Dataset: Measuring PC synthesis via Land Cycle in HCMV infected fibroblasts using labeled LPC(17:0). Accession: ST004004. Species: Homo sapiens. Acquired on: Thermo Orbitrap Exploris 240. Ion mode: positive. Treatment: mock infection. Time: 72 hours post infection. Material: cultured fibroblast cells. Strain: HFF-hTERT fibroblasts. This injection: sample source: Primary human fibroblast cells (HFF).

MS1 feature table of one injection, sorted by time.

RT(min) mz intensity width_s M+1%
9.29 709.7173 2.2e5 4 41
9.29 920.7089 2.2e5 15 53
9.29 716.6324 2.1e5 4 -
9.29 878.6985 2.1e5 16 58
9.29 897.7124 2.0e5 19 -
9.29 791.7758 1.6e5 3 -
9.29 714.5961 1.4e5 3 58
9.29 730.5844 8.9e4 3 -
9.29 718.6872 7.8e4 3 -
9.29 819.8076 6.3e4 3 -
9.29 838.6672 5.6e4 9 -
9.30 679.4301 2.3e5 5 46
9.30 780.5502 1.8e5 4 54
9.30 288.9219 7.7e4 9 -
9.30 768.6705 7.7e4 13 75
9.30 646.4733 6.0e4 24 -
9.30 834.5986 5.4e4 5 -
9.32 381.2976 5.4e4 25 -
9.33 698.6417 7.2e5 4 41
9.33 777.7798 2.8e5 4 64
9.33 697.6080 2.1e5 4 -
9.33 803.7761 1.1e5 3 -
9.33 692.6181 8.8e4 4 -
9.33 605.5487 8.5e4 6 -
9.34 712.6444 7.6e5 7 48
9.34 691.5267 3.0e5 6 53
9.34 752.6753 1.9e5 7 48
9.34 743.5403 1.3e5 3 -
9.36 653.5710 1.1e5 5 -
9.36 846.6714 9.3e4 7 -
9.37 669.6136 3.5e5 4 -
9.37 1300.1226 3.3e5 3 87
9.37 705.5164 2.5e5 5 63
9.37 783.5323 1.8e5 4 61
9.37 709.5283 1.6e5 4 -
9.37 620.5609 1.1e5 3 -
9.37 769.7067 1.1e5 4 -
9.37 822.6719 9.0e4 20 -
9.37 777.5152 7.9e4 3 -
9.37 835.2375 6.7e4 14 -
9.37 299.0616 6.2e4 30 -
9.37 700.2518 5.7e4 11 -
9.37 902.8140 5.6e4 6 -
9.37 371.3155 5.3e4 30 -
9.38 715.5451 5.7e5 4 46
9.38 770.7025 5.7e5 4 50
9.38 698.6647 5.2e5 4 38
9.38 843.7302 4.7e5 13 55
9.38 724.6807 4.4e5 4 53
9.38 896.7094 3.7e5 19 -
9.38 686.6088 3.1e5 4 46
9.38 1267.1723 2.9e5 3 -
9.38 691.5640 2.9e5 4 38
9.38 784.7182 2.9e5 4 48
9.38 625.5762 2.6e5 4 45
9.38 1037.8342 2.6e5 4 65
9.38 732.5355 2.5e5 4 30
9.38 656.6182 2.1e5 4 -
9.38 828.6832 1.8e5 21 -
9.38 884.7091 1.2e5 17 60
9.38 814.7094 9.3e4 2 -
9.38 812.6967 7.9e4 6 -
9.38 1216.0285 7.8e4 3 -
9.38 794.6859 7.4e4 12 -
9.38 795.6891 6.1e4 8 -
9.38 878.7793 6.0e4 6 -
9.40 854.6992 1.7e5 29 -
9.40 928.7585 9.9e4 11 -
9.40 898.7151 7.5e4 14 -
9.40 865.7119 7.3e4 13 -
9.40 792.5651 6.7e4 12 -
9.40 490.3164 6.0e4 20 -
9.40 1012.8527 5.7e4 5 -
9.40 944.7092 5.5e4 6 -
9.40 946.7251 5.5e4 11 -
9.41 846.2912 4.2e5 4 85
9.41 859.6972 5.8e4 10 -
9.43 634.6494 7.3e5 5 45
9.43 735.7696 1.2e5 3 -
9.43 656.6310 8.6e4 3 -
9.43 225.1961 7.2e4 56 -
9.43 503.4136 6.0e4 15 -
9.43 663.5683 5.6e4 3 -
9.44 674.6416 2.9e5 3 41
9.44 753.7800 1.6e5 3 62
9.44 736.6597 5.9e4 3 -
9.45 668.6184 6.2e4 7 -
9.45 836.6494 5.7e4 8 76
9.48 685.6330 6.6e4 7 -
9.48 660.6653 6.1e4 6 -
9.49 814.6679 1.3e5 7 58
9.49 385.3466 1.1e5 4 -
9.49 689.5839 1.0e5 6 47
9.49 678.6756 8.7e4 6 -
9.49 684.6285 7.5e4 6 -
9.51 980.2770 4.8e5 4 98
9.51 646.6495 3.5e5 4 43
9.51 664.6602 3.2e5 4 43
9.51 686.6425 1.7e5 5 57
9.51 696.6132 1.2e5 12 52
9.51 765.7799 5.8e4 6 -
9.54 840.6830 8.4e4 8 -
9.55 651.6073 7.8e4 4 47
9.55 855.7022 6.8e4 27 -
9.55 841.7448 6.0e4 3 128
9.56 1058.8348 5.3e4 3 86
9.58 703.5845 7.5e5 5 45
9.58 719.5583 8.8e4 6 -
9.58 780.7068 8.7e4 12 47
9.59 768.7070 3.3e5 6 54
9.59 509.4564 2.3e5 7 41
9.59 741.6794 1.6e5 7 -
9.59 537.4877 1.5e5 4 33
9.59 846.6942 7.4e4 16 69
9.60 740.7125 6.6e4 3 -
9.60 804.6838 6.3e4 22 -
9.63 872.7093 5.3e5 23 -
9.64 699.5957 7.9e4 5 46
9.66 830.6994 1.4e5 25 57
9.66 858.6936 8.4e4 9 -
9.67 873.7125 2.8e5 23 32
9.67 922.7250 1.1e5 28 -
9.67 881.7174 7.3e4 24 -
9.71 898.7247 5.2e5 21 49
9.71 930.7744 5.4e4 15 -
9.73 660.6651 4.0e5 4 49
9.73 700.6573 2.3e5 4 45
9.73 779.7957 1.0e5 4 65
9.73 856.7144 8.3e4 30 -
9.73 914.7794 5.6e4 20 -
9.74 678.6755 3.8e5 4 43
9.75 636.6651 5.4e4 3 -
9.77 920.3100 2.3e5 4 81
9.77 878.7547 6.8e4 4 101
9.81 900.7311 9.6e4 18 -
9.82 1054.2957 6.7e5 4 95
9.82 768.7068 6.6e5 6 50
9.82 740.6758 5.3e5 5 50
9.82 509.4563 4.3e5 5 38
9.82 537.4877 3.4e5 4 36
9.82 719.5582 2.2e5 5 35
9.82 780.7069 1.4e5 5 51
9.82 725.6388 9.3e4 5 -
9.82 771.5714 8.6e4 4 -
9.82 726.6438 8.0e4 4 -
9.82 681.6019 7.8e4 3 -
9.82 923.7281 6.9e4 34 -
9.84 635.5971 2.8e5 5 40
9.84 675.5892 2.3e5 5 42
9.84 670.6340 1.4e5 5 58
9.84 754.7276 1.4e5 5 52
9.84 880.7147 1.2e5 21 -
9.84 306.2766 1.1e5 161 -
9.84 685.4352 5.6e4 73 -
9.85 660.6139 1.3e5 84 48
9.88 680.6911 7.3e4 4 50
9.88 857.7180 5.4e4 32 -
9.88 696.6495 5.4e4 7 54
9.89 451.4873 1.4e5 3 -
9.89 473.4692 6.4e4 3 -
9.89 842.6986 6.0e4 7 59
9.89 967.8188 5.3e4 16 -
9.91 685.4144 5.9e4 4 -
9.91 764.6907 5.6e4 6 -
9.91 669.4403 5.5e4 3 -
9.92 760.6439 5.8e4 4 -
9.96 924.7406 5.9e4 25 -
9.97 724.6445 8.5e4 10 -
9.97 1416.9903 7.4e4 12 86
9.99 915.7642 7.0e4 4 106
9.99 917.7622 5.9e4 3 -
10.06 679.6019 9.8e4 6 51
10.07 687.6756 5.3e4 4 -
10.08 766.7064 8.6e4 6 58
10.08 665.5691 7.8e4 59 -
10.10 731.6156 3.5e5 5 53
10.10 796.7381 1.5e5 6 64
10.10 994.3290 1.3e5 4 87
10.10 537.4877 8.0e4 7 41
10.11 810.7537 6.9e5 6 55
10.11 728.6670 1.7e5 7 17
10.11 687.5680 5.9e4 3 48
10.12 383.3309 9.9e4 5 -
10.12 632.5378 7.3e4 3 -
10.14 1128.3148 5.9e5 3 91
10.14 1443.0055 6.8e4 15 82
10.19 1420.0096 1.5e5 12 46
10.19 1423.9613 1.2e5 11 -
10.21 952.7736 5.8e4 5 130
10.23 900.7405 2.4e5 25 58
10.23 1419.0060 1.8e5 12 -
10.23 1401.9797 6.0e4 12 79
10.25 1424.9648 9.8e4 11 -
10.28 912.7637 6.8e4 20 65
10.28 874.7254 5.6e4 22 72
10.29 731.6155 7.4e5 5 46
10.29 796.7380 3.9e5 5 43
10.29 537.4878 1.4e5 5 38
10.29 747.5892 1.2e5 4 49
10.29 663.6283 8.0e4 3 63
